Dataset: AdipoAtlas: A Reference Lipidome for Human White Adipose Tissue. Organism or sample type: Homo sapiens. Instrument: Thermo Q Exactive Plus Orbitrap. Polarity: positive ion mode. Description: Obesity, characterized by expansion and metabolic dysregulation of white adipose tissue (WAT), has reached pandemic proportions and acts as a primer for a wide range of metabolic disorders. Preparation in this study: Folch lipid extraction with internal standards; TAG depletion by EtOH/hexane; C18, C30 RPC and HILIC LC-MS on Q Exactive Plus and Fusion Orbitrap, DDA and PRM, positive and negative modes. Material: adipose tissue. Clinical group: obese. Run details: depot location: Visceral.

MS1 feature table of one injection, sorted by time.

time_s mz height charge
70 482.332 1.5e6 2
70 397.303 1.4e6 2
70 158.154 1.4e6 -
70 294.160 9.8e5 -
70 554.346 9.1e5 -
70 228.179 8.7e5 -
70 788.551 8.2e5 1
70 568.457 7.5e5 1
70 218.092 6.9e5 -
70 704.515 6.0e5 1
70 404.311 5.8e5 2
70 454.337 5.6e5 -
70 526.314 5.6e5 -
70 588.323 5.0e5 -
70 844.614 4.7e5 1
71 504.302 1.9e6 1
71 440.322 1.2e6 2
71 776.573 8.9e5 -
71 678.471 4.6e5 -
71 468.971 4.6e5 3
72 165.114 2.6e6 1
72 161.082 1.9e6 -
72 192.125 1.4e6 -
72 190.109 1.3e6 -
72 165.077 1.3e6 -
72 175.098 1.2e6 -
72 179.093 1.1e6 -
72 177.114 9.2e5 -
72 204.125 8.6e5 -
72 167.093 8.1e5 -
72 202.109 7.8e5 -
72 152.082 7.2e5 -
72 188.093 6.1e5 -
72 177.077 4.5e5 -
73 540.426 1.4e6 1
73 176.093 1.1e6 -
73 231.135 6.8e5 -
73 313.237 5.9e5 -
73 269.211 5.7e5 -
74 223.064 5.0e5 -
